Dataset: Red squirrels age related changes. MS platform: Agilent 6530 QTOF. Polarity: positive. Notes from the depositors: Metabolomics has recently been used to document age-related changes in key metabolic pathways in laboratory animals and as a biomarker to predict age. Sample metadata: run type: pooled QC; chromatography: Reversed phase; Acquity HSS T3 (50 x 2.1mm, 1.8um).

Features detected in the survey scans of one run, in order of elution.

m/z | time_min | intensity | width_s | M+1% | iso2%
921.483 | 24.00 | 3.6e3 | 6 | - | -
748.528 | 24.00 | 2.3e3 | 4 | - | -
419.740 | 24.00 | 6.9e3 | 4 | 52 | -
615.264 | 24.00 | 5.3e3 | 5 | 49 | -
335.155 | 24.00 | 3.3e3 | 4 | - | -
811.534 | 24.00 | 2.5e3 | 3 | 81 | -
821.530 | 24.00 | 2.4e3 | 4 | - | -
864.508 | 24.01 | 5.9e3 | 6 | - | -
882.482 | 24.01 | 5.1e3 | 6 | 61 | 64
613.249 | 24.01 | 4.3e3 | 6 | 41 | -
834.022 | 24.01 | 2.8e3 | 4 | - | -
860.496 | 24.02 | 8.2e3 | 4 | 55 | 46
870.522 | 24.02 | 7.4e3 | 5 | 56 | -
116.986 | 24.02 | 5.0e3 | 7 | - | -
702.545 | 24.02 | 4.9e3 | 4 | - | -
421.755 | 24.02 | 3.1e3 | 7 | 54 | -
872.482 | 24.02 | 3.1e3 | 6 | - | -
922.478 | 24.02 | 3.0e3 | 6 | 58 | -
724.531 | 24.02 | 2.9e3 | 4 | - | -
147.953 | 24.02 | 2.8e3 | 8 | - | -
144.968 | 24.02 | 2.4e3 | 6 | - | -
142.991 | 24.03 | 6.0e3 | 7 | - | -
113.976 | 24.03 | 3.5e3 | 7 | - | -
205.988 | 24.03 | 3.1e3 | 6 | - | -
140.995 | 24.04 | 1.3e4 | 7 | - | -
101.965 | 24.04 | 6.8e3 | 7 | - | -
174.958 | 24.04 | 5.3e3 | 6 | - | -
159.983 | 24.04 | 4.7e3 | 7 | - | -
167.009 | 24.04 | 3.7e3 | 7 | - | -
176.954 | 24.04 | 3.2e3 | 5 | - | -
214.988 | 24.04 | 3.1e3 | 8 | - | -
133.930 | 24.04 | 3.1e3 | 6 | - | -
139.983 | 24.04 | 2.6e3 | 7 | - | -
609.002 | 24.04 | 2.4e3 | 7 | - | -
876.551 | 24.05 | 1.1e4 | 3 | 61 | 27
398.256 | 24.05 | 7.9e3 | 3 | 24 | -
476.315 | 24.05 | 6.5e3 | 4 | 23 | -
589.247 | 24.05 | 4.7e3 | 4 | 47 | -
810.562 | 24.05 | 4.4e3 | 2 | 58 | -
791.029 | 24.05 | 3.7e3 | 4 | - | -
98.962 | 24.05 | 3.7e3 | 6 | - | -
846.522 | 24.05 | 3.5e3 | 3 | - | -
788.024 | 24.05 | 3.4e3 | 3 | 51 | 40
446.763 | 24.05 | 3.2e3 | 3 | 58 | -
753.553 | 24.05 | 2.3e3 | 4 | - | -
691.573 | 24.05 | 3.5e3 | 4 | 54 | -
770.535 | 24.05 | 3.4e3 | 5 | - | -
764.043 | 24.05 | 3.3e3 | 3 | 60 | -
761.034 | 24.06 | 6.8e3 | 3 | 100 | -
749.036 | 24.06 | 6.5e3 | 5 | 95 | -
752.041 | 24.06 | 4.3e3 | 4 | 122 | -
758.024 | 24.06 | 3.6e3 | 6 | 67 | -
770.022 | 24.06 | 3.1e3 | 7 | - | -
771.022 | 24.06 | 2.6e3 | 6 | 72 | -
372.267 | 24.07 | 8.5e3 | 6 | - | -
787.530 | 24.07 | 5.9e3 | 8 | - | -
399.763 | 24.07 | 5.3e3 | 6 | 46 | -
759.548 | 24.07 | 4.6e3 | 5 | - | -
401.763 | 24.08 | 1.1e4 | 6 | 42 | -
792.549 | 24.08 | 9.6e3 | 6 | 72 | -
776.576 | 24.08 | 8.3e3 | 4 | - | -
397.264 | 24.08 | 3.8e3 | 6 | - | -
184.072 | 24.08 | 2.7e3 | 6 | - | -
741.535 | 24.08 | 2.7e3 | 5 | - | -
731.533 | 24.09 | 1.3e4 | 5 | 86 | -
381.251 | 24.09 | 7.4e3 | 5 | 51 | -
731.033 | 24.09 | 5.0e3 | 4 | - | -
728.032 | 24.09 | 3.7e3 | 5 | 61 | 73
844.505 | 24.09 | 2.6e3 | 6 | - | -
381.248 | 24.10 | 8.5e3 | 4 | 44 | -
728.553 | 24.10 | 6.4e3 | 6 | 26 | -
379.252 | 24.10 | 4.6e3 | 6 | 53 | -
434.761 | 24.12 | 7.0e3 | 4 | 50 | -
786.041 | 24.12 | 5.1e3 | 4 | 123 | -
795.528 | 24.12 | 3.6e3 | 6 | 58 | -
167.007 | 24.13 | 3.2e3 | 7 | - | -
755.033 | 24.13 | 2.7e3 | 5 | 84 | -
775.039 | 24.14 | 5.3e3 | 4 | 59 | -
777.050 | 24.14 | 3.7e3 | 3 | 133 | -
815.531 | 24.14 | 3.0e3 | 3 | 84 | -
778.050 | 24.14 | 2.7e3 | 3 | - | -
774.040 | 24.15 | 1.1e4 | 3 | 105 | -
403.754 | 24.15 | 6.2e3 | 3 | 53 | -
783.028 | 24.15 | 4.9e3 | 3 | 78 | 41
526.331 | 24.15 | 3.3e3 | 4 | - | -
896.535 | 24.15 | 2.9e3 | 3 | - | -
847.529 | 24.15 | 2.5e3 | 4 | 57 | -
837.534 | 24.15 | 2.4e3 | 3 | 81 | -
947.496 | 24.15 | 2.4e3 | 3 | 63 | 42
825.543 | 24.15 | 1.3e4 | 3 | 94 | -
834.530 | 24.15 | 7.5e3 | 3 | 79 | -
431.748 | 24.15 | 7.2e3 | 3 | 59 | -
361.167 | 24.15 | 6.4e3 | 3 | - | -
430.749 | 24.15 | 4.0e3 | 3 | 62 | -
908.496 | 24.15 | 3.7e3 | 3 | - | -
890.521 | 24.15 | 3.4e3 | 3 | 62 | -
795.544 | 24.15 | 2.8e3 | 4 | - | -
363.165 | 24.15 | 2.7e3 | 3 | - | -
910.494 | 24.15 | 2.4e3 | 4 | - | -
502.330 | 24.16 | 1.1e4 | 4 | 32 | -
391.753 | 24.16 | 5.0e3 | 3 | 41 | -
804.037 | 24.16 | 4.7e3 | 3 | - | -
810.553 | 24.16 | 4.6e3 | 3 | - | -
707.545 | 24.16 | 4.2e3 | 3 | 26 | -
432.747 | 24.16 | 3.7e3 | 3 | 56 | -
816.541 | 24.16 | 3.7e3 | 4 | 66 | -
795.030 | 24.16 | 3.3e3 | 7 | - | -
824.550 | 24.16 | 2.3e3 | 4 | - | -
801.033 | 24.17 | 7.0e3 | 3 | - | -
813.545 | 24.17 | 6.4e3 | 3 | 93 | -
822.532 | 24.17 | 4.0e3 | 3 | 91 | -
765.531 | 24.17 | 3.9e3 | 4 | - | -
810.026 | 24.17 | 3.9e3 | 5 | - | -
785.005 | 24.21 | 4.5e3 | 5 | - | -
786.572 | 24.21 | 4.0e3 | 3 | - | -
775.528 | 24.23 | 8.1e3 | 5 | 105 | -
714.507 | 24.23 | 3.0e3 | 5 | - | -
740.528 | 24.24 | 1.2e4 | 5 | 54 | 15
797.521 | 24.24 | 9.1e3 | 5 | 81 | -
797.025 | 24.24 | 2.6e3 | 7 | - | -
406.740 | 24.25 | 9.7e3 | 8 | 46 | -
337.166 | 24.25 | 6.0e3 | 9 | 26 | -
407.740 | 24.25 | 5.8e3 | 3 | 38 | -
285.131 | 24.25 | 3.9e3 | 6 | 38 | -
335.153 | 24.25 | 2.9e3 | 12 | - | -
405.742 | 24.25 | 2.7e3 | 5 | 55 | -
751.572 | 24.25 | 1.1e4 | 4 | 48 | 15
792.038 | 24.25 | 8.0e3 | 6 | 32 | -
762.524 | 24.25 | 5.0e3 | 5 | 60 | -
419.252 | 24.25 | 3.5e3 | 10 | - | -
384.271 | 24.25 | 3.4e3 | 5 | 46 | -
799.523 | 24.25 | 2.9e3 | 8 | - | -
792.043 | 24.26 | 8.2e3 | 7 | 32 | -
824.571 | 24.26 | 5.1e3 | 4 | 64 | 39
846.537 | 24.26 | 2.9e3 | 4 | - | -
840.513 | 24.26 | 2.8e3 | 6 | 55 | -
421.254 | 24.26 | 2.3e3 | 4 | - | -
145.955 | 24.27 | 1.4e4 | 9 | 9 | 16
615.262 | 24.27 | 5.6e3 | 6 | 42 | -
367.337 | 24.27 | 4.9e3 | 4 | - | -
101.965 | 24.27 | 4.7e3 | 9 | - | -
878.564 | 24.27 | 4.7e3 | 4 | 56 | -
716.557 | 24.27 | 3.6e3 | 4 | - | -
786.554 | 24.27 | 3.1e3 | 2 | - | -
138.972 | 24.27 | 2.5e3 | 8 | - | -
794.566 | 24.28 | 1.2e4 | 5 | 54 | 42
99.969 | 24.28 | 1.2e4 | 8 | - | -
856.582 | 24.28 | 1.0e4 | 8 | 57 | -
140.995 | 24.28 | 9.6e3 | 8 | - | -
141.960 | 24.28 | 8.5e3 | 9 | - | -
127.957 | 24.28 | 6.7e3 | 8 | - | -
173.961 | 24.28 | 5.8e3 | 9 | - | -
142.990 | 24.28 | 4.0e3 | 6 | - | -
159.982 | 24.28 | 3.5e3 | 8 | - | -
872.534 | 24.28 | 3.5e3 | 5 | 62 | -
116.986 | 24.28 | 3.4e3 | 9 | - | -
174.958 | 24.28 | 3.3e3 | 5 | - | -
818.555 | 24.28 | 3.2e3 | 10 | 57 | 63
768.557 | 24.28 | 3.0e3 | 4 | - | -
167.010 | 24.28 | 2.9e3 | 9 | - | -
862.510 | 24.28 | 2.9e3 | 4 | 59 | 55
386.255 | 24.28 | 2.6e3 | 5 | - | -
205.988 | 24.28 | 2.4e3 | 5 | - | -
113.975 | 24.28 | 2.3e3 | 8 | - | -
385.755 | 24.29 | 5.4e3 | 4 | 50 | -
182.970 | 24.29 | 4.2e3 | 7 | - | -
866.521 | 24.29 | 3.9e3 | 6 | 54 | -
884.497 | 24.29 | 3.7e3 | 7 | 55 | 62
159.983 | 24.29 | 3.3e3 | 4 | - | -
777.033 | 24.29 | 3.1e3 | 9 | - | -
777.547 | 24.29 | 3.0e3 | 4 | - | -
339.170 | 24.29 | 2.6e3 | 2 | - | -
923.500 | 24.29 | 2.5e3 | 11 | 75 | 35
469.365 | 24.29 | 2.5e3 | 2 | - | -
419.749 | 24.30 | 1.2e4 | 10 | 48 | -
792.549 | 24.30 | 1.1e4 | 8 | 56 | -
766.566 | 24.30 | 9.6e3 | 6 | - | -
810.539 | 24.30 | 6.8e3 | 6 | - | -
420.748 | 24.30 | 6.4e3 | 9 | 43 | -
811.529 | 24.30 | 4.8e3 | 7 | - | -
763.050 | 24.30 | 3.8e3 | 4 | 115 | -
418.748 | 24.30 | 3.8e3 | 11 | - | -
803.039 | 24.30 | 3.4e3 | 5 | - | -
402.772 | 24.30 | 3.1e3 | 5 | 43 | -
372.272 | 24.30 | 8.0e3 | 4 | 45 | -
404.760 | 24.30 | 2.6e3 | 4 | 58 | -
402.769 | 24.30 | 2.4e3 | 6 | 54 | -
816.548 | 24.31 | 7.3e3 | 8 | 85 | -
504.344 | 24.31 | 4.6e3 | 5 | 33 | -
775.049 | 24.31 | 2.9e3 | 8 | 103 | -
821.537 | 24.31 | 2.4e3 | 9 | 86 | -
822.529 | 24.32 | 6.9e3 | 6 | 88 | -
617.278 | 24.32 | 2.7e3 | 6 | 46 | -
813.540 | 24.33 | 1.3e4 | 5 | 105 | -
835.025 | 24.33 | 4.1e3 | 5 | - | -
908.495 | 24.33 | 2.4e3 | 5 | 55 | -
826.037 | 24.34 | 8.9e3 | 4 | 86 | -
431.748 | 24.34 | 4.9e3 | 4 | 78 | -
825.539 | 24.35 | 9.4e3 | 4 | 84 | -
385.167 | 24.35 | 4.4e3 | 4 | 28 | 41
